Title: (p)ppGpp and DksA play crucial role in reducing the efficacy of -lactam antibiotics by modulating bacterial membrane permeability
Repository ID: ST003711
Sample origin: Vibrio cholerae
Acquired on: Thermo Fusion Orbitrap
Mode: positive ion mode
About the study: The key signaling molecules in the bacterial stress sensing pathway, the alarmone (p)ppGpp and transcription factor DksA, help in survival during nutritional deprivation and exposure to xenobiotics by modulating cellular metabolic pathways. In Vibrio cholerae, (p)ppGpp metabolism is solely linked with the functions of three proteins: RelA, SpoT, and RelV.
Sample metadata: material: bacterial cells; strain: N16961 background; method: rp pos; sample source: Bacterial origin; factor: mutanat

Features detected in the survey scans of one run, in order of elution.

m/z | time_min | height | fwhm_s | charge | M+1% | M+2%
199.2057 | 2.05 | 1.3e4 | 191 | - | - | -
167.0554 | 2.05 | 1.2e4 | 181 | - | - | -
373.0807 | 2.05 | 7.6e3 | 89 | - | - | -
137.0597 | 2.05 | 6.6e3 | 28 | - | - | -
302.1721 | 2.05 | 5.2e3 | 19 | - | - | -
195.1380 | 2.05 | 5.0e3 | 25 | - | - | -
469.0990 | 2.05 | 4.2e3 | 55 | - | - | -
217.1588 | 2.05 | 3.8e3 | 12 | - | - | -
293.2881 | 2.05 | 2.8e3 | 23 | - | - | -
390.1109 | 2.08 | 2.0e4 | 113 | - | - | -
441.2977 | 2.08 | 1.2e4 | 122 | - | - | -
200.1757 | 2.08 | 7.7e3 | 9 | - | - | -
184.9693 | 2.08 | 7.3e3 | 43 | - | - | -
126.0550 | 2.08 | 5.8e3 | 142 | - | - | -
159.9692 | 2.08 | 5.5e3 | 64 | - | - | -
128.1152 | 2.08 | 5.3e3 | 195 | - | - | -
240.1652 | 2.08 | 4.3e3 | 23 | - | - | -
272.2302 | 2.08 | 3.3e3 | 14 | - | - | -
462.1467 | 2.11 | 4.0e4 | 420 | 1 | 33 | -
217.1183 | 2.11 | 3.3e4 | 16 | - | - | -
97.0649 | 2.11 | 1.3e4 | 362 | - | - | -
203.1795 | 2.11 | 7.0e3 | 87 | - | - | -
464.1307 | 2.11 | 5.8e3 | 81 | - | - | -
175.1482 | 2.11 | 4.7e3 | 51 | - | - | -
241.2526 | 2.11 | 3.8e3 | 73 | - | - | -
271.2632 | 2.14 | 1.6e4 | 191 | - | - | -
203.0855 | 2.14 | 1.2e4 | 12 | - | - | -
188.1156 | 2.14 | 1.1e4 | 12 | - | - | -
212.0530 | 2.14 | 5.9e3 | 11 | - | - | -
163.1482 | 2.14 | 5.6e3 | 205 | - | - | -
119.0704 | 2.14 | 5.1e3 | 81 | - | - | -
190.0710 | 2.14 | 5.0e3 | 7 | - | - | -
238.9800 | 2.14 | 4.9e3 | 11 | - | - | -
179.1064 | 2.14 | 4.1e3 | 35 | - | - | -
282.2793 | 2.14 | 3.4e3 | 23 | - | - | -
130.1309 | 2.14 | 2.8e3 | 23 | - | - | -
205.1183 | 2.17 | 1.3e4 | 9 | - | - | -
73.0286 | 2.17 | 1.0e4 | 16 | - | - | -
239.0343 | 2.17 | 8.3e3 | 9 | - | - | -
205.0194 | 2.17 | 6.8e3 | 9 | - | - | -
281.0119 | 2.17 | 5.7e3 | 7 | - | - | -
194.1621 | 2.17 | 5.4e3 | 78 | - | - | -
165.1638 | 2.17 | 4.5e3 | 115 | - | - | -
229.1435 | 2.17 | 3.1e3 | 18 | - | - | -
162.9978 | 2.20 | 3.7e4 | 9 | - | - | -
259.0299 | 2.20 | 3.5e4 | 7 | - | - | -
290.9798 | 2.20 | 3.5e4 | 7 | - | - | -
279.0292 | 2.20 | 3.4e4 | 7 | - | - | -
115.0391 | 2.20 | 3.0e4 | 9 | - | - | -
311.0554 | 2.20 | 2.8e4 | 7 | - | - | -
297.0398 | 2.20 | 2.7e4 | 7 | - | - | -
218.9587 | 2.20 | 2.4e4 | 9 | - | - | -
281.0245 | 2.20 | 2.2e4 | 7 | - | - | -
207.0080 | 2.20 | 2.1e4 | 11 | - | - | -
286.0898 | 2.20 | 2.0e4 | 9 | - | - | -
174.9914 | 2.20 | 2.0e4 | 11 | - | - | -
321.9983 | 2.20 | 1.9e4 | 7 | - | - | -
307.9826 | 2.20 | 1.7e4 | 7 | - | - | -
221.0237 | 2.20 | 1.6e4 | 11 | - | - | -
293.0449 | 2.20 | 1.6e4 | 7 | - | - | -
119.0340 | 2.20 | 1.4e4 | 7 | - | - | -
415.0160 | 2.20 | 1.4e4 | 7 | - | - | -
296.9894 | 2.20 | 1.3e4 | 9 | - | - | -
220.9969 | 2.20 | 1.3e4 | 9 | - | - | -
401.0273 | 2.20 | 1.3e4 | 7 | - | - | -
303.0064 | 2.20 | 1.2e4 | 7 | - | - | -
249.9771 | 2.20 | 1.0e4 | 7 | - | - | -
372.9845 | 2.20 | 9.3e3 | 7 | - | - | -
259.1038 | 2.20 | 9.0e3 | 11 | - | - | -
436.9982 | 2.20 | 7.8e3 | 7 | - | - | -
179.0131 | 2.20 | 7.4e3 | 7 | - | - | -
156.9809 | 2.20 | 7.4e3 | 7 | - | - | -
277.0406 | 2.20 | 7.2e3 | 7 | - | - | -
208.9299 | 2.20 | 6.8e3 | 9 | - | - | -
193.0020 | 2.20 | 6.7e3 | 9 | - | - | -
491.2166 | 2.20 | 6.5e3 | 7 | - | - | -
288.1555 | 2.20 | 5.6e3 | 18 | - | - | -
153.0408 | 2.20 | 5.3e3 | 7 | - | - | -
237.1842 | 2.20 | 4.0e3 | 19 | - | - | -
358.9956 | 2.20 | 3.9e3 | 7 | - | - | -
225.1486 | 2.20 | 3.9e3 | 16 | - | - | -
243.1955 | 2.20 | 3.8e3 | 21 | - | - | -
187.0088 | 2.23 | 1.2e4 | 9 | - | - | -
235.9615 | 2.23 | 8.0e3 | 9 | - | - | -
129.0547 | 2.23 | 6.9e3 | 64 | - | - | -
264.1079 | 2.23 | 6.2e3 | 9 | - | - | -
431.0682 | 2.23 | 5.5e3 | 151 | - | - | -
378.9886 | 2.23 | 5.1e3 | 9 | - | - | -
594.1579 | 2.23 | 4.0e3 | 43 | - | - | -
133.0860 | 2.26 | 2.9e4 | 362 | - | - | -
129.1275 | 2.26 | 2.7e4 | 191 | - | - | -
373.1899 | 2.26 | 8.3e3 | 11 | - | - | -
225.2213 | 2.26 | 8.0e3 | 275 | - | - | -
331.2844 | 2.26 | 6.9e3 | 230 | - | - | -
203.1642 | 2.26 | 5.1e3 | 28 | - | - | -
74.0683 | 2.26 | 5.0e3 | 39 | - | - | -
118.0500 | 2.26 | 4.6e3 | 57 | - | - | -
228.0302 | 2.26 | 3.4e3 | 9 | - | - | -
279.2724 | 2.26 | 3.2e3 | 11 | - | - | -
217.2162 | 2.29 | 3.0e4 | 152 | - | - | -
145.1224 | 2.29 | 2.3e4 | 145 | - | - | -
205.1951 | 2.29 | 1.9e4 | 287 | - | - | -
97.1013 | 2.29 | 1.9e4 | 191 | - | - | -
134.9870 | 2.29 | 1.4e4 | 108 | - | - | -
348.0704 | 2.29 | 1.4e4 | 19 | - | - | -
183.1014 | 2.29 | 8.7e3 | 11 | - | - | -
235.2462 | 2.29 | 7.2e3 | 140 | - | - | -
313.2738 | 2.29 | 6.7e3 | 53 | - | - | -
253.2526 | 2.29 | 6.0e3 | 142 | - | - | -
310.0957 | 2.29 | 5.5e3 | 9 | - | - | -
129.0659 | 2.29 | 5.0e3 | 108 | - | - | -
86.0602 | 2.29 | 4.7e3 | 14 | - | - | -
205.1224 | 2.29 | 4.7e3 | 19 | - | - | -
258.2509 | 2.29 | 4.6e3 | 138 | - | - | -
100.0395 | 2.29 | 3.8e3 | 16 | - | - | -
115.0755 | 2.32 | 2.7e4 | 509 | - | - | -
278.5726 | 2.32 | 2.0e4 | 14 | - | - | -
99.1170 | 2.32 | 1.5e4 | 163 | - | - | -
87.0442 | 2.32 | 1.5e4 | 243 | - | - | -
322.1068 | 2.32 | 1.1e4 | 12 | - | - | -
281.0512 | 2.32 | 1.0e4 | 172 | - | - | -
227.2370 | 2.32 | 9.9e3 | 158 | - | - | -
149.0449 | 2.32 | 8.5e3 | 133 | - | - | -
277.2650 | 2.32 | 7.8e3 | 46 | - | - | -
556.1379 | 2.32 | 6.7e3 | 23 | - | - | -
207.2108 | 2.32 | 5.1e3 | 7 | - | - | -
172.1413 | 2.32 | 4.7e3 | 27 | - | - | -
147.0139 | 2.32 | 4.1e3 | 16 | - | - | -
191.1794 | 2.32 | 4.1e3 | 60 | - | - | -
148.9758 | 2.35 | 3.4e4 | 43 | - | - | -
75.0442 | 2.35 | 2.4e4 | 143 | - | - | -
115.1119 | 2.35 | 2.2e4 | 195 | - | - | -
143.1431 | 2.35 | 1.8e4 | 186 | - | - | -
269.1608 | 2.35 | 1.3e4 | 12 | - | - | -
93.0700 | 2.35 | 8.0e3 | 138 | - | - | -
225.0430 | 2.35 | 6.4e3 | 163 | - | - | -
165.1387 | 2.35 | 6.1e3 | 177 | - | - | -
189.0002 | 2.35 | 5.4e3 | 69 | - | - | -
84.0809 | 2.35 | 5.3e3 | 81 | - | - | -
226.1590 | 2.35 | 5.2e3 | 35 | - | - | -
240.1651 | 2.35 | 5.0e3 | 7 | - | - | -
97.0077 | 2.35 | 4.9e3 | 103 | - | - | -
250.2013 | 2.35 | 3.6e3 | 11 | - | - | -
143.0340 | 2.35 | 3.5e3 | 12 | - | - | -
189.1234 | 2.38 | 1.0e4 | 7 | - | - | -
260.1969 | 2.38 | 5.2e3 | 7 | - | - | -
166.9864 | 2.38 | 5.2e3 | 87 | - | - | -
300.0613 | 2.38 | 5.1e3 | 172 | - | - | -
302.1717 | 2.38 | 4.7e3 | 9 | - | - | -
183.1015 | 2.41 | 9.2e3 | 19 | - | - | -
344.1106 | 2.41 | 7.3e3 | 21 | - | - | -
387.0082 | 2.41 | 5.6e3 | 14 | - | - | -
177.9923 | 2.41 | 5.2e3 | 39 | - | - | -
175.1329 | 2.41 | 5.1e3 | 138 | - | - | -
201.1121 | 2.41 | 4.6e3 | 25 | - | - | -
141.1275 | 2.44 | 2.7e4 | 360 | - | - | -
313.0517 | 2.44 | 2.2e4 | 14 | - | - | -
513.1047 | 2.44 | 2.0e4 | 9 | - | - | -
345.0019 | 2.44 | 1.9e4 | 12 | - | - | -
325.0174 | 2.44 | 1.7e4 | 14 | - | - | -
352.0364 | 2.44 | 1.4e4 | 14 | - | - | -
383.0335 | 2.44 | 1.3e4 | 9 | - | - | -
221.1900 | 2.44 | 1.3e4 | 90 | - | - | -
631.0759 | 2.44 | 9.3e3 | 9 | - | - | -
334.9729 | 2.44 | 6.4e3 | 12 | - | - | -
543.0654 | 2.44 | 6.2e3 | 9 | - | - | -
213.1486 | 2.44 | 5.4e3 | 110 | - | - | -
155.0703 | 2.44 | 5.1e3 | 43 | - | - | -
557.1214 | 2.44 | 4.9e3 | 9 | - | - | -
327.0145 | 2.44 | 4.9e3 | 11 | - | - | -
321.3194 | 2.44 | 4.8e3 | 34 | - | - | -
187.0965 | 2.44 | 4.7e3 | 18 | - | - | -
106.0042 | 2.44 | 4.4e3 | 44 | - | - | -
483.2678 | 2.44 | 4.0e3 | 9 | - | - | -
306.2429 | 2.44 | 4.0e3 | 21 | - | - | -
70.0653 | 2.44 | 3.9e3 | 16 | - | - | -
250.1884 | 2.44 | 3.4e3 | 23 | - | - | -
283.0328 | 2.47 | 2.4e4 | 12 | - | - | -
343.9938 | 2.47 | 2.1e4 | 12 | - | - | -
533.1106 | 2.47 | 1.8e4 | 11 | - | - | -
573.0991 | 2.47 | 1.4e4 | 11 | - | - | -
569.0873 | 2.47 | 1.3e4 | 11 | - | - | -
141.0910 | 2.47 | 1.2e4 | 25 | - | - | -
133.1012 | 2.47 | 1.2e4 | 112 | - | - | -
609.0928 | 2.47 | 1.1e4 | 11 | - | - | -
542.0581 | 2.47 | 1.0e4 | 9 | - | - | -
579.0426 | 2.47 | 9.8e3 | 7 | - | - | -
596.1060 | 2.47 | 8.8e3 | 9 | - | - | -
239.0950 | 2.47 | 7.6e3 | 140 | - | - | -
97.0285 | 2.47 | 5.7e3 | 41 | - | - | -
347.0399 | 2.47 | 5.4e3 | 11 | - | - | -
131.1067 | 2.47 | 5.0e3 | 16 | - | - | -
361.0459 | 2.47 | 4.6e3 | 11 | - | - | -
237.1847 | 2.47 | 4.3e3 | 25 | - | - | -
161.9696 | 2.47 | 3.7e3 | 64 | - | - | -
117.1023 | 2.47 | 3.7e3 | 21 | - | - | -
520.1391 | 2.47 | 2.9e3 | 11 | - | - | -
91.0544 | 2.47 | 2.6e3 | 16 | - | - | -
224.0633 | 2.49 | 3.1e4 | 191 | - | - | -
315.0405 | 2.49 | 1.2e4 | 12 | - | - | -
205.0859 | 2.49 | 1.2e4 | 175 | - | - | -
223.1602 | 2.49 | 5.3e3 | 14 | - | - | -
133.0496 | 2.49 | 4.5e3 | 7 | - | - | -
365.0229 | 2.49 | 4.3e3 | 12 | - | - | -
143.0816 | 2.49 | 3.5e3 | 27 | - | - | -
206.1984 | 2.49 | 3.2e3 | 16 | - | - | -
426.1509 | 2.52 | 1.8e4 | 9 | - | - | -
448.1327 | 2.52 | 1.3e4 | 7 | - | - | -
363.1552 | 2.52 | 7.6e3 | 7 | - | - | -
147.0441 | 2.52 | 7.3e3 | 9 | - | - | -
387.0177 | 2.52 | 6.6e3 | 11 | - | - | -
100.0839 | 2.52 | 6.3e3 | 71 | - | - | -
578.0348 | 2.52 | 5.6e3 | 9 | - | - | -
289.0408 | 2.52 | 5.5e3 | 12 | - | - | -
464.1312 | 2.52 | 5.5e3 | 16 | - | - | -
433.0103 | 2.52 | 4.9e3 | 12 | - | - | -
205.0665 | 2.52 | 4.6e3 | 7 | - | - | -
275.1603 | 2.52 | 4.5e3 | 12 | - | - | -
151.9746 | 2.52 | 3.5e3 | 14 | - | - | -
123.0441 | 2.55 | 1.2e4 | 16 | - | - | -
470.1148 | 2.55 | 6.4e3 | 7 | - | - | -
119.0492 | 2.55 | 6.1e3 | 7 | - | - | -
338.0749 | 2.55 | 6.1e3 | 12 | - | - | -
179.1065 | 2.55 | 5.5e3 | 19 | - | - | -
374.0976 | 2.58 | 2.9e4 | 195 | - | - | -
246.1449 | 2.58 | 1.7e4 | 9 | - | - | -
406.3528 | 2.58 | 1.4e4 | 9 | - | - | -
171.1016 | 2.58 | 7.1e3 | 58 | - | - | -
195.1227 | 2.58 | 6.9e3 | 156 | - | - | -
193.1222 | 2.58 | 6.9e3 | 96 | - | - | -
199.1329 | 2.58 | 6.1e3 | 94 | - | - | -
223.1600 | 2.58 | 5.8e3 | 9 | - | - | -
236.2091 | 2.58 | 4.4e3 | 46 | - | - | -
594.1584 | 2.58 | 4.4e3 | 50 | - | - | -
158.0812 | 2.58 | 4.1e3 | 14 | - | - | -
158.1257 | 2.58 | 4.1e3 | 21 | - | - | -
107.9505 | 2.58 | 3.2e3 | 23 | - | - | -
535.1884 | 2.61 | 1.7e4 | 19 | 1 | 29 | -
194.1176 | 2.61 | 1.5e4 | 120 | - | - | -
154.0839 | 2.61 | 1.1e4 | 7 | - | - | -
418.3165 | 2.61 | 6.9e3 | 7 | - | - | -
392.3372 | 2.61 | 6.4e3 | 7 | - | - | -
143.1179 | 2.61 | 5.6e3 | 9 | - | - | -
278.1832 | 2.61 | 4.8e3 | 74 | - | - | -
233.1132 | 2.61 | 4.6e3 | 7 | - | - | -
207.2107 | 2.61 | 4.1e3 | 67 | - | - | -
100.0394 | 2.61 | 3.8e3 | 11 | - | - | -
160.0969 | 2.61 | 3.2e3 | 16 | - | - | -
133.1005 | 2.64 | 1.2e4 | 23 | - | - | -
86.1047 | 2.64 | 4.9e3 | 151 | - | - | -
313.2140 | 2.64 | 4.6e3 | 58 | - | - | -
161.1172 | 2.67 | 3.8e3 | 34 | - | - | -
243.1955 | 2.67 | 3.6e3 | 18 | - | - | -
147.0139 | 2.67 | 3.3e3 | 16 | - | - | -
118.9427 | 2.70 | 2.2e4 | 122 | - | - | -
86.9929 | 2.70 | 1.6e4 | 71 | - | - | -
157.1587 | 2.70 | 1.6e4 | 190 | - | - | -
119.0856 | 2.70 | 1.4e4 | 167 | - | - | -
125.0026 | 2.70 | 9.8e3 | 97 | - | - | -
184.9693 | 2.70 | 7.7e3 | 60 | - | - | -
146.9376 | 2.70 | 4.1e3 | 53 | - | - | -
465.1275 | 2.70 | 2.6e3 | 7 | - | - | -
148.9758 | 2.73 | 3.7e4 | 21 | - | - | -
105.0034 | 2.73 | 2.5e4 | 117 | - | - | -
257.2475 | 2.73 | 2.2e4 | 168 | - | - | -
141.9587 | 2.73 | 1.7e4 | 244 | - | - | -
224.0670 | 2.73 | 1.4e4 | 193 | - | - | -
136.9532 | 2.73 | 1.3e4 | 110 | - | - | -
169.1587 | 2.73 | 1.1e4 | 271 | - | - | -
141.0910 | 2.73 | 1.1e4 | 19 | - | - | -
149.0961 | 2.73 | 8.7e3 | 25 | - | - | -
239.2370 | 2.73 | 5.9e3 | 119 | - | - | -
234.9517 | 2.73 | 5.3e3 | 18 | - | - | -
223.1600 | 2.73 | 4.8e3 | 7 | - | - | -
187.1693 | 2.73 | 4.7e3 | 51 | - | - | -
113.0234 | 2.73 | 4.4e3 | 51 | - | - | -
392.1082 | 2.73 | 4.1e3 | 14 | - | - | -
241.2047 | 2.73 | 4.0e3 | 16 | - | - | -
176.9845 | 2.73 | 3.4e3 | 16 | - | - | -
140.0319 | 2.73 | 3.3e3 | 14 | - | - | -
267.1956 | 2.73 | 2.8e3 | 14 | - | - | -
135.0805 | 2.76 | 1.8e4 | 198 | - | - | -
130.9652 | 2.76 | 1.7e4 | 28 | - | - | -
299.0793 | 2.76 | 1.7e4 | 188 | - | - | -
260.1970 | 2.76 | 1.1e4 | 11 | - | - | -
106.9921 | 2.76 | 1.0e4 | 110 | - | - | -
183.1015 | 2.76 | 1.0e4 | 16 | - | - | -
213.2213 | 2.76 | 8.9e3 | 151 | - | - | -
135.9454 | 2.76 | 8.9e3 | 48 | - | - | -
243.2319 | 2.76 | 5.7e3 | 92 | - | - | -
167.9716 | 2.76 | 5.5e3 | 87 | - | - | -
469.0991 | 2.76 | 5.1e3 | 66 | - | - | -
302.1720 | 2.76 | 4.4e3 | 14 | - | - | -
90.0632 | 2.76 | 3.9e3 | 27 | - | - | -
245.9489 | 2.76 | 3.8e3 | 12 | - | - | -
142.1308 | 2.76 | 3.6e3 | 12 | - | - | -
213.9226 | 2.76 | 3.5e3 | 12 | - | - | -
161.1325 | 2.76 | 3.4e3 | 46 | - | - | -
219.1339 | 2.79 | 2.7e4 | 9 | - | - | -
142.1672 | 2.79 | 4.2e3 | 80 | - | - | -
288.1555 | 2.79 | 4.1e3 | 12 | - | - | -
187.0965 | 2.79 | 4.0e3 | 58 | - | - | -
237.1843 | 2.79 | 3.7e3 | 23 | - | - | -
124.1203 | 2.79 | 3.2e3 | 12 | - | - | -
96.0890 | 2.79 | 3.1e3 | 16 | - | - | -
101.0962 | 2.82 | 2.5e4 | 190 | - | - | -
364.2695 | 2.82 | 9.6e3 | 9 | - | - | -
148.0605 | 2.82 | 5.1e3 | 51 | - | - | -
255.1956 | 2.82 | 4.2e3 | 71 | - | - | -
217.1585 | 2.82 | 3.8e3 | 25 | - | - | -
236.1727 | 2.82 | 3.5e3 | 21 | - | - | -
155.1342 | 2.82 | 3.1e3 | 14 | - | - | -
406.3528 | 2.85 | 3.3e4 | 7 | 1 | 28 | -
154.0839 | 2.85 | 2.8e4 | 9 | - | - | -
392.3372 | 2.85 | 1.6e4 | 9 | - | - | -
418.3163 | 2.85 | 1.4e4 | 9 | - | - | -
317.1821 | 2.85 | 7.0e3 | 11 | - | - | -
332.2796 | 2.85 | 5.4e3 | 145 | - | - | -
179.1064 | 2.85 | 4.6e3 | 7 | - | - | -
431.0858 | 2.85 | 4.0e3 | 110 | - | - | -
265.2162 | 2.85 | 3.4e3 | 19 | - | - | -
225.0605 | 2.88 | 2.2e4 | 163 | - | - | -
249.1850 | 2.88 | 1.8e4 | 142 | - | - | -
247.1289 | 2.88 | 9.8e3 | 11 | - | - | -
151.1482 | 2.88 | 7.5e3 | 309 | - | - | -
576.2147 | 2.88 | 7.5e3 | 9 | - | - | -
348.3110 | 2.88 | 7.4e3 | 9 | - | - | -
260.1605 | 2.88 | 7.2e3 | 11 | - | - | -
406.1459 | 2.88 | 4.7e3 | 14 | - | - | -
107.0009 | 2.88 | 4.2e3 | 43 | - | - | -
251.2006 | 2.88 | 3.2e3 | 19 | - | - | -
229.1435 | 2.88 | 3.1e3 | 9 | - | - | -
159.1016 | 2.91 | 5.9e3 | 97 | - | - | -
109.0761 | 2.91 | 5.5e3 | 103 | - | - | -
219.2107 | 2.91 | 3.8e3 | 32 | - | - | -
72.0809 | 2.91 | 3.1e3 | 16 | - | - | -
194.1468 | 2.91 | 3.1e3 | 18 | - | - | -
233.1496 | 2.94 | 1.6e4 | 9 | - | - | -
167.1431 | 2.94 | 1.2e4 | 270 | - | - | -
141.0909 | 2.94 | 9.1e3 | 9 | - | - | -
149.1325 | 2.94 | 6.8e3 | 172 | - | - | -
75.0806 | 2.94 | 6.3e3 | 152 | - | - | -
241.1798 | 2.94 | 4.9e3 | 117 | - | - | -
100.0758 | 2.94 | 4.1e3 | 71 | - | - | -
100.1122 | 2.94 | 3.7e3 | 46 | - | - | -
272.2302 | 2.94 | 3.3e3 | 20 | - | - | -
149.9611 | 2.97 | 2.6e4 | 120 | - | - | -
299.0618 | 2.97 | 2.3e4 | 177 | - | - | -
122.0682 | 2.97 | 8.1e3 | 174 | - | - | -
209.1900 | 2.97 | 7.8e3 | 284 | - | - | -
131.1067 | 2.97 | 5.5e3 | 43 | - | - | -
375.1016 | 2.97 | 5.5e3 | 19 | - | - | -
323.0640 | 2.97 | 5.2e3 | 12 | - | - | -
281.2476 | 2.97 | 4.7e3 | 138 | - | - | -
175.1117 | 2.97 | 3.4e3 | 43 | - | - | -
157.0472 | 3.00 | 2.5e4 | 9 | - | - | -
219.0177 | 3.00 | 9.5e3 | 9 | - | - | -
164.9481 | 3.00 | 6.4e3 | 105 | - | - | -
384.1880 | 3.00 | 6.1e3 | 12 | - | - | -
651.1064 | 3.00 | 5.6e3 | 18 | - | - | -
179.1794 | 3.00 | 4.8e3 | 39 | - | - | -
159.0652 | 3.00 | 4.4e3 | 39 | - | - | -
173.0791 | 3.00 | 3.5e3 | 19 | - | - | -
175.1482 | 3.00 | 3.5e3 | 35 | - | - | -
112.0758 | 3.00 | 3.3e3 | 19 | - | - | -
203.0349 | 3.00 | 3.1e3 | 12 | - | - | -
165.0910 | 3.03 | 3.8e4 | 14 | 1 | 21 | -
130.9651 | 3.03 | 1.3e4 | 7 | - | - | -
132.9983 | 3.03 | 8.6e3 | 74 | - | - | -
177.0070 | 3.03 | 3.4e3 | 12 | - | - | -
100.0394 | 3.03 | 3.3e3 | 14 | - | - | -
120.9809 | 3.06 | 2.5e4 | 161 | - | - | -
179.1066 | 3.06 | 5.1e3 | 23 | - | - | -
520.1393 | 3.06 | 5.0e3 | 58 | - | - | -
203.1642 | 3.06 | 4.3e3 | 71 | - | - | -
151.0086 | 3.06 | 4.2e3 | 30 | - | - | -
326.0569 | 3.06 | 4.1e3 | 12 | - | - | -
128.1070 | 3.06 | 4.0e3 | 12 | - | - | -
465.1276 | 3.06 | 3.7e3 | 14 | - | - | -
229.1799 | 3.06 | 3.2e3 | 9 | - | - | -
177.1274 | 3.06 | 3.0e3 | 27 | - | - | -
237.2213 | 3.09 | 1.1e4 | 191 | - | - | -
464.1435 | 3.09 | 9.6e3 | 154 | - | - | -
657.1239 | 3.09 | 8.8e3 | 11 | - | - | -
115.0390 | 3.09 | 5.6e3 | 37 | - | - | -
373.0806 | 3.09 | 5.4e3 | 14 | - | - | -
392.2877 | 3.09 | 4.3e3 | 32 | - | - | -
117.1023 | 3.09 | 3.9e3 | 19 | - | - | -
159.1128 | 3.09 | 2.8e3 | 14 | - | - | -
308.0812 | 3.11 | 3.1e4 | 19 | 2 | 22 | -
141.1638 | 3.11 | 2.9e4 | 184 | - | - | -
635.1414 | 3.11 | 2.1e4 | 21 | 1 | 31 | -
265.0853 | 3.11 | 1.4e4 | 9 | - | - | -
152.9975 | 3.11 | 1.2e4 | 120 | - | - | -
183.1015 | 3.11 | 9.3e3 | 23 | - | - | -
298.0861 | 3.11 | 8.0e3 | 188 | - | - | -
278.1170 | 3.11 | 6.3e3 | 9 | - | - | -
637.1174 | 3.11 | 6.0e3 | 18 | - | - | -
76.0395 | 3.11 | 5.7e3 | 165 | - | - | -
237.1836 | 3.11 | 4.7e3 | 43 | - | - | -
